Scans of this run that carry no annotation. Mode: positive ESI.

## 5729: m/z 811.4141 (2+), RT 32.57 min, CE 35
666.155(130) 666.948(42) 679.814(158) 680.488(444) 722.711(108) 723.521(42) 736.671(999) 737.464(224) 787.905(62) 788.566(171) 793.306(61) 794.036(67) 1065.483(55) 1066.517(57) 1164.545(124) 1165.591(106) 1221.548(55) 1222.579(69)

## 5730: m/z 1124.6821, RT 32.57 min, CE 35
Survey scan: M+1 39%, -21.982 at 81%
863.467(31) 994.642(79) 995.703(66) 1037.617(34) 1038.679(36) 1065.686(986) 1066.652(999) 1095.647(30) 1096.700(41) 1105.683(206) 1106.677(250)

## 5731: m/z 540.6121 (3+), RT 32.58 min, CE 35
174.054(380) 195.144(508) 332.044(297) 352.282(242) 360.013(281) 379.165(252) 413.741(559) 456.806(690) 471.970(445) 494.822(397) 497.365(250) 499.723(431) 504.023(999) 521.082(252) 522.766(418) 526.393(484) 578.342(234) 791.204(241)

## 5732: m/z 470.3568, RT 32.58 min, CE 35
280.348(26) 303.769(32) 308.159(24) 370.328(55) 381.221(84) 388.964(29) 407.494(37) 424.259(111) 429.280(999) 430.227(62) 439.704(135) 446.777(585) 450.484(67) 452.370(157) 453.311(119) 454.089(44) 456.854(101) 461.557(171)

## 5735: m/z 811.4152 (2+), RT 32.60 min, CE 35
665.874(57) 666.549(62) 680.113(496) 680.985(97) 722.382(69) 723.105(71) 727.893(47) 736.638(999) 737.461(204) 788.196(190) 789.063(50) 793.563(91) 801.692(41) 1065.534(84) 1164.547(166) 1165.508(115) 1221.590(73) 1222.565(47)

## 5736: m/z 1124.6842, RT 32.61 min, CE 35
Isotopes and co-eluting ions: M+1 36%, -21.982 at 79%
863.519(24) 994.569(55) 995.547(74) 1037.741(28) 1038.663(36) 1065.682(767) 1066.651(999) 1095.732(28) 1096.680(41) 1105.768(181) 1106.791(205)

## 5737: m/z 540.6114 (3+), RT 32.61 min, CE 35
219.279(121) 253.197(45) 269.113(142) 295.980(62) 323.091(193) 326.934(70) 391.966(37) 432.199(493) 437.737(249) 451.382(143) 499.197(136) 512.842(137) 522.409(999) 527.281(58) 680.545(100) 727.840(180) 736.268(451)

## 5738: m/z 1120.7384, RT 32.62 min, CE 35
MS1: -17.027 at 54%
485.352(143) 722.466(256) 765.798(292) 777.927(161) 778.965(350) 781.596(326) 879.519(111) 926.881(158) 964.544(100) 989.940(722) 994.943(105) 1008.186(142) 1010.825(139) 1046.513(118) 1062.472(263) 1077.661(224) 1093.665(999) 1095.300(102)

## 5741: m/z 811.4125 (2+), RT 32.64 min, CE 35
666.105(150) 680.124(458) 680.994(116) 722.718(137) 728.013(51) 736.634(999) 737.467(249) 788.175(186) 788.880(48) 793.180(66) 793.892(80) 801.736(48) 1065.604(82) 1066.488(47) 1164.514(152) 1165.588(123) 1221.557(59) 1222.521(54)

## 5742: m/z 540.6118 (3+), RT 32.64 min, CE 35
263.371(285) 276.353(261) 301.485(416) 304.038(210) 309.325(118) 347.250(54) 350.419(226) 391.071(566) 437.383(141) 462.561(372) 481.205(79) 505.355(86) 510.152(475) 523.006(999) 736.367(928)

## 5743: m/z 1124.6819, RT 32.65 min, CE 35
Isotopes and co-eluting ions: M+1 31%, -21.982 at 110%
863.414(21) 864.470(20) 994.624(48) 995.684(76) 1037.641(23) 1038.688(38) 1065.671(786) 1066.608(999) 1095.598(30) 1096.655(36) 1105.632(179) 1106.601(238)

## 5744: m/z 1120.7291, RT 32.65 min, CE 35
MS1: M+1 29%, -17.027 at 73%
734.807(341) 740.160(223) 796.289(180) 813.603(208) 836.465(417) 863.786(771) 890.106(289) 912.818(202) 948.796(244) 972.920(384) 990.198(999) 994.677(316) 1007.842(935) 1023.287(265) 1045.064(455) 1062.606(919) 1077.665(402) 1093.473(651)

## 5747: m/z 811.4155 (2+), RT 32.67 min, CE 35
665.782(66) 666.476(102) 680.105(542) 681.053(124) 722.700(155) 727.692(53) 736.631(999) 737.458(237) 788.210(173) 788.908(57) 793.675(93) 801.893(56) 1065.577(83) 1066.599(52) 1164.492(154) 1165.530(147) 1221.617(60) 1222.634(67)

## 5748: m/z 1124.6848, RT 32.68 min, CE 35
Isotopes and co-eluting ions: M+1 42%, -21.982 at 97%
863.564(20) 994.551(75) 995.650(59) 1037.646(27) 1038.715(34) 1065.686(999) 1066.634(919) 1095.759(37) 1096.772(28) 1105.675(236) 1106.635(227)

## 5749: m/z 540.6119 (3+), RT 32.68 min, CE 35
199.102(208) 235.364(169) 239.984(153) 318.306(164) 375.564(139) 398.231(351) 404.155(298) 419.191(84) 461.226(999) 483.038(137) 490.189(175) 497.776(276) 522.009(566) 523.232(444) 526.653(218) 625.968(85) 680.453(281) 775.490(308)

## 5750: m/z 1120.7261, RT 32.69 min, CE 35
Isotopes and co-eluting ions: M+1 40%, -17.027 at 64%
492.428(154) 879.339(119) 886.427(174) 890.110(155) 897.859(128) 917.256(124) 964.757(116) 970.496(200) 990.022(462) 994.368(165) 1007.784(195) 1010.608(146) 1062.562(138) 1077.446(315) 1078.188(169) 1083.901(162) 1090.492(331) 1093.729(999)

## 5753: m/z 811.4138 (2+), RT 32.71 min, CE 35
666.175(143) 680.136(653) 680.986(147) 722.648(156) 723.450(54) 736.360(641) 737.031(999) 788.148(235) 788.942(78) 793.307(79) 794.088(84) 801.750(69) 1065.489(81) 1066.490(61) 1164.544(191) 1165.577(159) 1221.629(68) 1222.555(71)

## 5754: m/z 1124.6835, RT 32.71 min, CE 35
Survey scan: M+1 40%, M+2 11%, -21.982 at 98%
994.600(78) 995.743(56) 1037.632(30) 1038.726(33) 1065.680(999) 1066.635(908) 1095.629(37) 1096.638(33) 1105.681(221) 1106.660(232)

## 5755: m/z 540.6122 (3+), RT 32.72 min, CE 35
474.741(23) 491.471(149) 498.106(25) 509.638(43) 510.485(29) 519.737(24) 525.704(37) 555.854(26) 736.576(999)

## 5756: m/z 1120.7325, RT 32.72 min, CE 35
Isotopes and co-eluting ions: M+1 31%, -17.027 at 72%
503.683(201) 626.644(212) 677.818(378) 736.361(222) 758.016(227) 765.263(648) 776.026(285) 777.877(217) 781.270(190) 878.314(222) 879.592(503) 964.551(458) 989.743(572) 994.608(400) 1010.621(240) 1062.661(296) 1093.556(999) 1102.224(257)

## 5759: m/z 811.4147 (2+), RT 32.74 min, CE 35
666.277(128) 680.150(476) 681.036(128) 722.798(115) 736.758(999) 737.510(201) 788.266(193) 789.071(64) 793.136(52) 794.081(70) 802.251(35) 1065.521(70) 1066.481(45) 1164.571(119) 1165.583(142) 1166.579(48) 1221.605(42) 1222.575(54)

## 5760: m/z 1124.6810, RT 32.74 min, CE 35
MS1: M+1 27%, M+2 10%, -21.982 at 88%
863.442(29) 864.523(22) 994.591(73) 995.620(60) 1037.607(28) 1038.633(33) 1065.661(999) 1066.634(852) 1095.660(32) 1096.644(30) 1105.670(231) 1106.623(214)

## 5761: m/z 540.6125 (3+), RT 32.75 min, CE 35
229.136(233) 368.633(639) 379.482(421) 381.297(254) 403.992(262) 412.276(426) 442.647(440) 443.326(351) 460.392(363) 462.158(388) 482.657(202) 497.252(327) 497.927(168) 504.956(592) 512.450(449) 522.591(999) 523.249(800) 736.232(248)

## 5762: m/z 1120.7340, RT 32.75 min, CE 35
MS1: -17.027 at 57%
560.570(204) 626.654(111) 664.699(112) 739.825(110) 795.340(187) 810.393(127) 836.761(133) 877.882(365) 879.485(361) 890.393(201) 964.328(299) 988.574(154) 989.967(999) 1010.758(337) 1029.658(208) 1077.533(98) 1093.128(231) 1093.867(487)

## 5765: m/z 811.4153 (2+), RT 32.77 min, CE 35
308.336(51) 666.151(192) 679.784(352) 680.557(514) 722.646(164) 723.546(61) 736.340(679) 737.143(999) 787.780(92) 788.525(220) 793.625(127) 801.666(84) 1065.533(75) 1066.500(63) 1164.586(237) 1165.591(176) 1166.579(50) 1221.660(78)

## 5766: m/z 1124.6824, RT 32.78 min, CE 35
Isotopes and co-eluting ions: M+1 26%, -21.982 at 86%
994.613(69) 995.624(72) 1037.652(36) 1038.682(36) 1065.621(884) 1066.628(999) 1095.609(28) 1096.699(43) 1105.628(188) 1106.646(238)

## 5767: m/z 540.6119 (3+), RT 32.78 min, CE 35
157.298(385) 182.880(623) 198.088(461) 341.253(380) 351.071(635) 361.294(364) 378.497(895) 413.918(558) 427.364(999) 456.185(363) 460.210(832) 482.543(407) 484.210(439) 487.339(430) 522.984(462) 525.704(342) 671.787(473) 736.252(801)

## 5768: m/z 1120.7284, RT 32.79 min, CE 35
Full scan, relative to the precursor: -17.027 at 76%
321.042(430) 545.505(214) 678.414(181) 777.839(236) 810.482(375) 838.901(429) 878.010(454) 879.457(904) 890.243(377) 912.429(341) 989.865(554) 994.437(325) 1004.237(277) 1007.609(627) 1010.664(933) 1062.487(314) 1093.685(999) 1102.364(363)

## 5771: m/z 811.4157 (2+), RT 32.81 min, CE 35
665.814(64) 666.416(62) 679.835(214) 680.508(365) 722.423(53) 723.127(109) 736.624(999) 737.454(227) 787.904(88) 788.690(114) 793.224(69) 794.089(51) 801.916(74) 1065.436(81) 1164.546(155) 1165.570(144) 1221.690(67) 1222.626(46)

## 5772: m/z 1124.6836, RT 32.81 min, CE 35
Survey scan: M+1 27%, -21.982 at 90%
863.585(22) 864.436(25) 994.578(78) 995.653(69) 1037.617(30) 1038.643(37) 1065.696(999) 1066.657(919) 1095.603(32) 1096.701(43) 1105.726(259) 1106.715(233)

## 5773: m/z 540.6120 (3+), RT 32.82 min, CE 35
209.239(120) 232.225(116) 235.512(178) 249.230(332) 285.387(111) 296.430(203) 297.518(162) 315.249(185) 328.403(227) 340.843(249) 403.464(495) 482.486(210) 512.475(133) 513.403(218) 521.769(228) 522.502(999) 523.336(165) 680.484(186)

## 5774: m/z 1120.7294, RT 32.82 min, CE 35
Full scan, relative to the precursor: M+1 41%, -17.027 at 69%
545.452(146) 592.343(157) 704.672(190) 723.480(176) 795.302(155) 836.651(200) 837.995(242) 878.229(215) 879.393(183) 897.560(131) 958.169(155) 963.848(254) 964.501(211) 982.740(159) 989.750(684) 1007.878(571) 1010.679(492) 1093.807(999)

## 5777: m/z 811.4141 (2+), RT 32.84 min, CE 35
666.066(114) 680.157(491) 681.061(61) 722.658(115) 736.600(999) 737.482(176) 788.141(165) 788.955(35) 793.093(73) 793.904(34) 801.674(64) 1065.452(63) 1066.556(41) 1164.505(145) 1165.548(102) 1166.518(36) 1221.541(54) 1222.528(58)

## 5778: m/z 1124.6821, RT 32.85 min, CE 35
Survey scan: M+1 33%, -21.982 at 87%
863.515(28) 994.677(70) 995.646(57) 1037.689(31) 1038.648(32) 1065.741(999) 1066.630(859) 1095.663(42) 1096.653(30) 1105.689(223) 1106.671(211)

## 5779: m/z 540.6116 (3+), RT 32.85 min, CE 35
196.011(63) 212.753(59) 327.286(76) 411.207(96) 442.563(66) 443.454(174) 463.155(69) 487.755(72) 491.565(94) 504.376(66) 512.486(56) 522.578(156) 526.798(96) 680.503(97) 736.308(278) 736.990(999) 737.725(143) 746.033(57)

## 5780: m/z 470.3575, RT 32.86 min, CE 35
270.312(77) 273.738(63) 302.232(117) 304.326(45) 370.686(222) 380.161(49) 388.708(72) 396.300(62) 404.244(93) 423.901(62) 429.456(999) 438.980(119) 446.093(123) 446.893(134) 450.195(73) 452.211(430) 453.197(59) 461.412(130)

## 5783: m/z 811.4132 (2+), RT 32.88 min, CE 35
666.101(131) 680.103(541) 681.016(109) 722.349(69) 723.015(101) 727.988(54) 736.611(999) 737.502(222) 788.105(182) 788.922(56) 793.523(91) 801.677(63) 1065.501(64) 1066.485(49) 1164.521(175) 1165.605(123) 1221.551(57) 1222.609(49)

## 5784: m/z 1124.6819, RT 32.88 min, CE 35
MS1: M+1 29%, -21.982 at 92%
863.481(28) 864.548(24) 994.557(79) 995.702(64) 1037.633(41) 1038.663(35) 1065.665(999) 1066.634(892) 1095.591(38) 1096.698(26) 1105.684(239) 1106.615(238)

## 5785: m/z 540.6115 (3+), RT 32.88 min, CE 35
196.429(359) 265.487(146) 273.112(303) 292.728(104) 307.425(121) 326.932(999) 346.184(242) 400.049(102) 407.255(449) 483.698(256) 486.383(280) 505.427(554) 510.568(645) 511.308(103) 522.132(357) 523.550(180) 525.462(98) 736.630(120)

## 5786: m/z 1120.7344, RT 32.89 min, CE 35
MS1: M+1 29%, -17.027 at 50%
583.638(156) 722.201(194) 778.870(226) 798.576(233) 810.850(344) 829.998(177) 830.973(157) 838.220(193) 877.650(210) 890.126(254) 958.345(224) 963.235(326) 989.946(659) 1007.414(918) 1025.259(230) 1062.741(250) 1090.536(195) 1093.718(999)

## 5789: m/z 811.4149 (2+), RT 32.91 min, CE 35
666.045(196) 680.126(706) 681.019(134) 722.682(195) 727.966(103) 736.335(663) 737.036(999) 788.182(221) 788.949(77) 793.764(151) 801.804(96) 1065.426(91) 1066.435(60) 1164.527(194) 1165.528(171) 1166.502(51) 1221.552(83) 1222.521(77)

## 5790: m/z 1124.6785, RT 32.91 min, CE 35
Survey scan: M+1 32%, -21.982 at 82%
864.453(22) 949.700(21) 994.567(73) 995.618(74) 1038.668(39) 1065.636(914) 1066.658(999) 1095.597(30) 1096.749(40) 1105.674(184) 1106.678(247)

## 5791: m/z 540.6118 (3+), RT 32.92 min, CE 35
225.145(58) 261.323(43) 276.998(55) 356.606(55) 427.313(46) 443.039(93) 466.229(55) 482.242(166) 491.816(44) 493.248(53) 498.316(118) 504.968(85) 513.525(166) 523.204(249) 634.687(68) 680.298(199) 736.698(999) 1193.619(67)

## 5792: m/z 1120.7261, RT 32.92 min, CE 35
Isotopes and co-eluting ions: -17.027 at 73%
545.304(168) 758.008(294) 777.868(160) 781.450(276) 811.487(490) 863.528(220) 878.032(204) 879.288(417) 906.668(163) 914.348(182) 958.496(437) 990.029(999) 994.968(155) 1007.499(403) 1010.697(265) 1040.315(165) 1092.855(244) 1093.674(842)

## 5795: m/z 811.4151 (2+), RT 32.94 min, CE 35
666.239(97) 680.125(424) 680.946(139) 722.685(99) 727.777(45) 736.711(999) 737.551(199) 788.217(172) 789.018(66) 793.549(107) 801.782(45) 1065.546(60) 1066.491(55) 1164.514(105) 1165.576(128) 1166.499(51) 1221.554(38) 1222.538(55)

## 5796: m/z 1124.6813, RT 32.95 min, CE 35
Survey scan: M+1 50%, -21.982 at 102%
994.628(55) 995.610(71) 1037.642(28) 1038.710(39) 1065.681(797) 1066.660(999) 1095.654(32) 1096.668(40) 1105.679(199) 1106.644(237)

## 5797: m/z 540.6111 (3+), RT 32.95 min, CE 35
238.455(234) 239.156(399) 310.042(388) 360.133(604) 428.185(371) 433.091(214) 440.223(279) 444.730(513) 449.370(451) 454.098(207) 457.116(326) 485.778(552) 489.326(999) 497.327(351) 558.932(684) 602.589(385) 642.742(260) 681.294(162)

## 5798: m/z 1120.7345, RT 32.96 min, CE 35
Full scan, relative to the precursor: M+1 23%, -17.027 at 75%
556.086(117) 562.010(102) 781.498(205) 794.723(143) 808.650(116) 811.224(142) 836.556(147) 877.844(139) 948.730(160) 989.756(574) 992.578(159) 994.682(170) 1007.614(426) 1010.447(264) 1062.499(138) 1084.632(199) 1093.444(999) 1102.765(146)

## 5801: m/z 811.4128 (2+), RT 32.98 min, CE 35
666.125(143) 680.065(485) 680.964(134) 722.422(70) 723.060(98) 728.129(55) 736.601(999) 737.487(213) 787.843(76) 788.548(127) 793.669(75) 801.670(74) 1065.540(67) 1066.511(50) 1164.543(136) 1165.616(113) 1221.559(68) 1222.561(47)

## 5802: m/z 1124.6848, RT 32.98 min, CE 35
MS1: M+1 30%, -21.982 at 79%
994.529(44) 995.658(73) 1037.761(21) 1038.651(39) 1065.679(503) 1066.680(999) 1096.737(39) 1105.681(110) 1106.697(246)

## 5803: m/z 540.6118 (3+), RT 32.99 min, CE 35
197.923(443) 274.930(655) 327.244(693) 372.828(966) 377.765(508) 441.208(447) 481.427(885) 487.150(486) 495.618(999) 497.527(691) 498.911(711) 504.416(497) 505.789(644) 509.576(663) 512.247(451) 522.408(735) 531.230(628) 736.141(819)

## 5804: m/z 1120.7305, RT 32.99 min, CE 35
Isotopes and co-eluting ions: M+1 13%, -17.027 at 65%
781.649(257) 790.412(261) 810.847(323) 857.889(375) 890.079(222) 895.877(230) 948.847(286) 958.267(323) 964.798(295) 990.111(999) 994.844(267) 1007.583(862) 1010.421(504) 1035.687(249) 1065.928(376) 1077.557(587) 1088.341(477) 1093.348(851)

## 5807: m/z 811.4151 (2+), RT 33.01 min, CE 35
666.134(133) 679.871(213) 680.574(391) 722.422(59) 723.091(113) 736.718(999) 737.536(203) 788.176(200) 788.874(46) 793.348(82) 801.825(47) 1065.526(65) 1066.498(63) 1164.589(151) 1165.535(147) 1166.494(44) 1221.574(49) 1222.551(68)

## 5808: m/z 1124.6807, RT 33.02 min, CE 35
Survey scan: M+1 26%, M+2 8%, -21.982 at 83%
863.478(27) 898.545(20) 994.542(76) 995.549(55) 1037.601(40) 1038.626(30) 1065.671(999) 1066.637(960) 1095.620(39) 1096.633(35) 1105.642(240) 1106.639(253)

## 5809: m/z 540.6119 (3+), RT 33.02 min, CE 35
309.776(557) 335.448(602) 341.367(770) 346.027(305) 370.227(359) 375.422(360) 378.098(355) 404.821(905) 412.358(751) 440.234(379) 449.317(435) 481.078(665) 483.015(824) 522.495(686) 542.221(446) 583.314(349) 736.493(999) 812.566(614)

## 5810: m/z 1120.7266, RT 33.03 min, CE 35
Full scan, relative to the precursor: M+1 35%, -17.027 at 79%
513.610(220) 600.093(293) 651.357(180) 777.812(191) 790.527(140) 795.557(140) 819.525(153) 863.586(519) 877.737(308) 904.465(155) 912.546(132) 951.508(333) 958.295(132) 989.501(999) 990.343(436) 1007.588(373) 1010.372(258) 1093.581(783)

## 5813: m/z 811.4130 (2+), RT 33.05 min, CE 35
666.143(119) 679.831(251) 680.543(316) 722.692(140) 727.703(45) 736.612(999) 737.469(176) 788.129(181) 793.410(59) 794.092(43) 801.693(58) 1065.521(81) 1066.452(50) 1164.536(178) 1165.601(83) 1166.581(36) 1221.603(62) 1222.709(40)

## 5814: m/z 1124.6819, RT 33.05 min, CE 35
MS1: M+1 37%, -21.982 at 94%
864.615(23) 994.613(76) 995.604(60) 1037.662(33) 1038.661(28) 1065.648(999) 1066.653(845) 1095.643(41) 1096.683(31) 1105.660(228) 1106.647(220)

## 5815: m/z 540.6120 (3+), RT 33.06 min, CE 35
170.968(90) 313.782(256) 341.547(86) 369.289(86) 405.026(120) 436.662(144) 443.692(107) 455.367(110) 457.911(118) 484.412(104) 495.162(105) 496.202(88) 497.143(154) 510.294(136) 523.243(206) 583.274(87) 626.981(126) 736.732(999)

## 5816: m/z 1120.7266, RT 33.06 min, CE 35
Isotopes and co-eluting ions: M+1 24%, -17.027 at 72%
504.251(163) 651.506(135) 666.058(290) 765.943(164) 805.412(134) 829.809(170) 879.420(164) 889.844(138) 915.283(165) 958.284(275) 964.474(677) 966.955(167) 989.993(305) 994.487(275) 1007.718(623) 1077.651(135) 1093.596(999) 1103.480(146)

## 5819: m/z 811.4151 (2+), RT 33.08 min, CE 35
666.179(137) 679.803(316) 680.505(522) 722.759(142) 736.312(686) 737.043(999) 787.848(107) 788.519(199) 794.148(69) 801.792(62) 994.437(48) 1065.470(83) 1066.442(72) 1164.512(215) 1165.568(180) 1166.615(52) 1221.565(84) 1222.600(71)

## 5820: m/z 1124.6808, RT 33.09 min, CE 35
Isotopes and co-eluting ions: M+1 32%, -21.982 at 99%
863.475(23) 994.609(81) 995.617(63) 1037.644(39) 1038.696(31) 1065.639(999) 1066.629(885) 1095.641(35) 1096.724(27) 1105.649(226) 1106.698(224)

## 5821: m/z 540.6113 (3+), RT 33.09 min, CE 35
243.918(169) 252.330(277) 302.821(442) 314.178(404) 360.912(201) 366.199(442) 378.311(659) 408.206(713) 471.718(359) 481.273(345) 494.290(875) 503.919(370) 505.268(388) 512.201(360) 513.128(212) 517.953(182) 521.678(272) 522.990(999)

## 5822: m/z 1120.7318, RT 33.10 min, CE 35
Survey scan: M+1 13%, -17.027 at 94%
604.173(114) 651.388(136) 738.477(216) 767.046(269) 784.750(148) 789.627(131) 870.307(139) 879.690(146) 915.797(139) 969.766(132) 990.017(999) 1007.603(263) 1010.411(155) 1034.602(201) 1049.547(117) 1065.065(148) 1077.610(374) 1093.605(668)

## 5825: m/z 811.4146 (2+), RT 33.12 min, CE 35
666.175(145) 680.135(486) 680.997(143) 722.749(140) 727.969(60) 736.674(999) 737.477(238) 788.223(157) 788.984(50) 793.598(70) 801.797(47) 1065.495(65) 1066.461(68) 1164.513(150) 1165.529(159) 1166.639(43) 1221.624(57) 1222.637(69)

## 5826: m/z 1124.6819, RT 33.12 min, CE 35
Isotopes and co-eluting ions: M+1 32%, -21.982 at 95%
863.543(21) 994.563(81) 995.666(66) 1037.648(33) 1038.677(35) 1065.671(999) 1066.654(889) 1095.677(40) 1096.744(30) 1105.659(214) 1106.685(241)

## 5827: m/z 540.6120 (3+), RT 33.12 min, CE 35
182.129(90) 277.360(294) 292.843(111) 298.294(102) 313.799(85) 327.158(161) 331.522(116) 348.689(240) 419.222(143) 435.380(175) 436.903(241) 480.536(245) 482.195(712) 504.125(374) 522.250(500) 523.507(366) 621.822(422) 736.700(999)

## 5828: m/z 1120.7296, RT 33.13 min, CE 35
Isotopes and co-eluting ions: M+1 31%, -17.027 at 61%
592.679(257) 626.145(271) 736.334(299) 777.888(256) 871.572(344) 876.733(323) 877.966(480) 879.649(601) 889.906(330) 929.657(323) 948.766(249) 987.735(254) 989.986(582) 992.697(303) 994.654(518) 1007.668(641) 1093.777(999) 1102.117(270)

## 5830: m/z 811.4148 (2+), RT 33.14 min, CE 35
666.156(114) 680.160(441) 681.104(115) 722.753(121) 727.905(56) 736.661(999) 737.484(202) 788.130(181) 788.876(87) 793.282(71) 793.938(38) 1065.440(58) 1066.491(61) 1164.469(138) 1165.621(109) 1166.716(42) 1221.666(47) 1222.695(49)

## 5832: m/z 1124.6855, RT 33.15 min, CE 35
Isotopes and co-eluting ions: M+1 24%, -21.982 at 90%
994.605(51) 995.676(71) 1038.664(52) 1065.657(593) 1066.626(999) 1096.687(47) 1105.692(131) 1106.683(245)

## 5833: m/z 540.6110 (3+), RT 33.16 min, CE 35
491.668(57) 498.124(56) 509.803(37) 525.838(70) 736.560(999)

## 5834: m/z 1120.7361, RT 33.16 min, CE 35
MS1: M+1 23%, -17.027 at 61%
608.692(181) 651.730(168) 765.561(178) 810.755(154) 821.548(198) 879.677(243) 890.001(435) 958.281(135) 963.872(104) 964.802(115) 989.454(160) 990.124(599) 994.882(144) 1007.603(796) 1010.659(304) 1062.467(242) 1077.798(108) 1093.649(999)

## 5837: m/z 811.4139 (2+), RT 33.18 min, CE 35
666.131(177) 680.170(570) 680.969(170) 722.716(198) 736.319(608) 736.998(999) 788.162(258) 788.994(64) 793.239(109) 794.053(75) 801.690(66) 1065.488(87) 1066.514(68) 1164.515(217) 1165.588(171) 1166.670(56) 1221.598(73) 1222.588(82)

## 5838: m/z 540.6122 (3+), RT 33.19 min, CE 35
195.965(197) 254.228(207) 313.129(193) 326.986(724) 332.149(263) 388.299(164) 407.513(140) 410.434(397) 446.044(120) 460.503(219) 480.406(251) 496.220(105) 509.283(446) 512.279(298) 521.946(217) 522.953(376) 736.327(999) 736.955(344)

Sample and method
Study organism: Brassica oleracea var. capitata
Mass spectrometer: LTQ-FT (Thermo Fisher Scientific)
This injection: organism: Brassica oleracea var. capitata; cultivar: YR Tenkuu; tissue: leaf
Dataset: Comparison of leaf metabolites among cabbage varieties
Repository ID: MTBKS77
